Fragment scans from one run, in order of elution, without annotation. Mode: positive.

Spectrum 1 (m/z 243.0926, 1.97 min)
#1 {84.023, 233}
#2 {86.075, 596}
#3 {129.040, 71}
#4 {130.025, 59}
#5 {141.038, 57}
#6 {197.093, 1000}
#7 {198.100, 76}
#8 {225.085, 791}
#9 {226.084, 56}
#10 {243.092, 125}

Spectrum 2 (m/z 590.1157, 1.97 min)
#1 {86.074, 246}
#2 {102.031, 352}
#3 {148.033, 316}
#4 {167.050, 1000}
#5 {201.051, 286}
#6 {217.082, 410}
#7 {219.059, 574}
#8 {243.037, 476}
#9 {372.063, 884}
#10 {443.084, 718}

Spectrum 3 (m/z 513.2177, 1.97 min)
#1 {86.075, 77}
#2 {124.014, 62}
#3 {129.079, 60}
#4 {145.031, 66}
#5 {212.065, 104}
#6 {217.082, 116}
#7 {244.090, 60}
#8 {301.101, 1000}
#9 {302.097, 84}
#10 {314.119, 281}

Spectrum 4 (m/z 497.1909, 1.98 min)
#1 {102.030, 59}
#2 {116.046, 49}
#3 {127.060, 226}
#4 {155.053, 160}
#5 {213.050, 90}
#6 {230.074, 1000}
#7 {231.072, 92}
#8 {244.092, 93}
#9 {268.117, 52}
#10 {497.189, 125}

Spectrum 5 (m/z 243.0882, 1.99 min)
#1 {84.021, 228}
#2 {86.074, 565}
#3 {129.037, 33}
#4 {130.022, 43}
#5 {152.078, 44}
#6 {197.090, 1000}
#7 {198.094, 63}
#8 {225.081, 917}
#9 {226.082, 89}
#10 {243.090, 85}

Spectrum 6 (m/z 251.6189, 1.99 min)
#1 {84.024, 120}
#2 {84.056, 427}
#3 {85.058, 124}
#4 {86.074, 1000}
#5 {87.079, 131}
#6 {128.957, 124}
#7 {129.073, 621}
#8 {159.072, 117}
#9 {164.116, 128}
#10 {175.988, 120}

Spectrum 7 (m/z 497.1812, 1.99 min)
#1 {127.058, 117}
#2 {155.049, 167}
#3 {213.047, 44}
#4 {230.070, 1000}
#5 {231.073, 62}
#6 {240.124, 47}
#7 {244.085, 80}
#8 {268.115, 40}
#9 {365.150, 42}
#10 {497.183, 124}

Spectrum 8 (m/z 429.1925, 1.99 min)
#1 {84.023, 29}
#2 {86.074, 297}
#3 {155.054, 26}
#4 {197.094, 32}
#5 {199.143, 104}
#6 {203.063, 1000}
#7 {204.066, 102}
#8 {211.104, 27}
#9 {217.075, 50}
#10 {227.129, 58}

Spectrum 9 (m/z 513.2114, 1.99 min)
#1 {86.072, 192}
#2 {120.053, 70}
#3 {212.063, 125}
#4 {217.080, 66}
#5 {244.084, 85}
#6 {284.067, 117}
#7 {301.095, 1000}
#8 {302.099, 141}
#9 {314.115, 251}
#10 {315.116, 61}

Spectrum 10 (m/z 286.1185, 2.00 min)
#1 {84.021, 85}
#2 {86.072, 311}
#3 {110.043, 169}
#4 {116.041, 1000}
#5 {117.044, 77}
#6 {120.051, 73}
#7 {129.069, 94}
#8 {143.086, 421}
#9 {156.037, 45}
#10 {171.077, 102}

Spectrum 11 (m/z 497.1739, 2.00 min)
#1 {86.071, 49}
#2 {127.057, 191}
#3 {133.030, 39}
#4 {155.047, 155}
#5 {213.040, 31}
#6 {230.067, 1000}
#7 {231.068, 70}
#8 {240.123, 43}
#9 {268.108, 50}
#10 {497.170, 101}

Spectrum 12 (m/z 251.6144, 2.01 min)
#1 {84.020, 161}
#2 {84.056, 595}
#3 {86.072, 1000}
#4 {129.071, 595}
#5 {130.021, 213}
#6 {134.011, 206}
#7 {148.026, 127}
#8 {157.978, 107}
#9 {187.009, 100}
#10 {242.141, 223}

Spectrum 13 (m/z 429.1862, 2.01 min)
#1 {84.019, 70}
#2 {86.072, 332}
#3 {199.137, 93}
#4 {203.059, 1000}
#5 {204.058, 72}
#6 {217.073, 137}
#7 {227.128, 64}
#8 {229.073, 37}
#9 {229.103, 37}
#10 {316.128, 49}

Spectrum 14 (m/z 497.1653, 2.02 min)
#1 {86.070, 38}
#2 {127.054, 178}
#3 {155.044, 166}
#4 {213.040, 33}
#5 {230.062, 1000}
#6 {231.066, 110}
#7 {268.108, 52}
#8 {343.124, 29}
#9 {365.141, 34}
#10 {497.163, 113}

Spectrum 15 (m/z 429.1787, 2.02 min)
#1 {84.018, 56}
#2 {86.071, 317}
#3 {116.039, 56}
#4 {157.092, 40}
#5 {185.120, 45}
#6 {199.136, 70}
#7 {203.056, 1000}
#8 {204.066, 48}
#9 {217.072, 133}
#10 {229.105, 114}

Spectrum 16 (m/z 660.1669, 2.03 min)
#1 {86.069, 93}
#2 {133.025, 137}
#3 {171.070, 91}
#4 {244.033, 162}
#5 {276.054, 80}
#6 {391.054, 189}
#7 {513.147, 141}
#8 {642.160, 81}
#9 {657.177, 186}
#10 {660.165, 1000}

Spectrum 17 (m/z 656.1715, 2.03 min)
#1 {86.069, 162}
#2 {116.038, 235}
#3 {130.016, 106}
#4 {133.023, 135}
#5 {157.056, 203}
#6 {213.072, 162}
#7 {213.109, 153}
#8 {328.145, 150}
#9 {524.148, 116}
#10 {656.171, 1000}

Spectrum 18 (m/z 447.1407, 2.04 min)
#1 {84.017, 388}
#2 {102.025, 563}
#3 {130.014, 575}
#4 {147.038, 1000}
#5 {201.074, 300}
#6 {219.081, 305}
#7 {229.064, 358}
#8 {241.024, 131}
#9 {258.048, 217}
#10 {299.054, 194}

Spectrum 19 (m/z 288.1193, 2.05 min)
#1 {84.016, 82}
#2 {86.067, 1000}
#3 {116.036, 318}
#4 {129.065, 812}
#5 {130.067, 115}
#6 {132.064, 165}
#7 {143.077, 664}
#8 {157.056, 392}
#9 {158.058, 69}
#10 {171.066, 333}

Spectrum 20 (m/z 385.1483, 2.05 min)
#1 {86.067, 177}
#2 {169.088, 320}
#3 {183.100, 226}
#4 {189.072, 123}
#5 {197.077, 520}
#6 {211.090, 205}
#7 {286.104, 1000}
#8 {287.106, 149}
#9 {310.136, 155}
#10 {385.148, 834}

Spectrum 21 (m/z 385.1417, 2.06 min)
#1 {86.067, 82}
#2 {169.085, 185}
#3 {183.097, 261}
#4 {189.070, 108}
#5 {197.072, 417}
#6 {211.084, 134}
#7 {286.098, 1000}
#8 {287.101, 99}
#9 {310.130, 91}
#10 {385.142, 723}

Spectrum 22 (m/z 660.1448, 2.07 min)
#1 {133.021, 153}
#2 {244.024, 111}
#3 {259.021, 83}
#4 {276.045, 92}
#5 {306.036, 98}
#6 {391.041, 164}
#7 {419.089, 72}
#8 {513.130, 127}
#9 {657.151, 219}
#10 {660.143, 1000}

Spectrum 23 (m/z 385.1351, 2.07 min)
#1 {86.065, 112}
#2 {169.082, 215}
#3 {183.094, 139}
#4 {189.066, 126}
#5 {197.070, 410}
#6 {211.082, 175}
#7 {286.094, 1000}
#8 {287.097, 122}
#9 {310.124, 99}
#10 {385.135, 701}

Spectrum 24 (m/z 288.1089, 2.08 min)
#1 {86.065, 1000}
#2 {87.068, 74}
#3 {116.033, 49}
#4 {118.047, 97}
#5 {129.060, 248}
#6 {143.072, 73}
#7 {157.050, 63}
#8 {171.059, 177}
#9 {175.054, 167}
#10 {288.109, 49}

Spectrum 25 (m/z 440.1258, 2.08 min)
#1 {125.030, 193}
#2 {167.031, 221}
#3 {195.018, 189}
#4 {196.002, 459}
#5 {212.040, 420}
#6 {213.023, 294}
#7 {230.046, 206}
#8 {325.092, 221}
#9 {327.073, 645}
#10 {440.125, 1000}

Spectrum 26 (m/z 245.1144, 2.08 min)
#1 {84.050, 159}
#2 {86.065, 1000}
#3 {110.035, 210}
#4 {129.058, 248}
#5 {130.006, 185}
#6 {132.065, 146}
#7 {197.109, 127}
#8 {217.073, 124}
#9 {218.057, 156}
#10 {245.116, 156}

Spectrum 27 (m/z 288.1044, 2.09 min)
#1 {86.063, 1000}
#2 {87.066, 53}
#3 {116.029, 35}
#4 {118.045, 84}
#5 {129.058, 80}
#6 {143.071, 54}
#7 {171.058, 258}
#8 {172.062, 27}
#9 {175.052, 260}
#10 {288.104, 79}

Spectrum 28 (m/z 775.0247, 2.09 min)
#1 {254.034, 177}
#2 {264.018, 112}
#3 {282.023, 124}
#4 {330.010, 106}
#5 {417.074, 107}
#6 {431.028, 122}
#7 {657.982, 223}
#8 {677.076, 366}
#9 {678.076, 131}
#10 {775.024, 1000}

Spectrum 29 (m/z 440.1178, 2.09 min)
#1 {116.029, 143}
#2 {167.027, 148}
#3 {195.998, 276}
#4 {211.079, 133}
#5 {212.037, 401}
#6 {213.020, 158}
#7 {230.039, 147}
#8 {325.088, 217}
#9 {327.068, 479}
#10 {440.117, 1000}

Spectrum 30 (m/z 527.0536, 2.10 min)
#1 {183.055, 238}
#2 {201.061, 1000}
#3 {229.048, 410}
#4 {266.069, 193}
#5 {299.011, 319}
#6 {312.061, 190}
#7 {396.000, 176}
#8 {428.016, 179}
#9 {429.107, 788}
#10 {527.052, 560}

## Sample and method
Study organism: Homo sapiens
Acquired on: maXis
Preparation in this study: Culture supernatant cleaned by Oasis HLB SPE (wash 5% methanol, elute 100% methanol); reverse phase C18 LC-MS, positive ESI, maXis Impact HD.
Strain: Campylobacter coli JV20
Setting: aerobic
Method: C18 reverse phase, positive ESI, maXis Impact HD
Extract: SPE, 100% methanol elution
Material: culture supernatant
Medium: tryptic soy broth
Study: HMP cultures full set
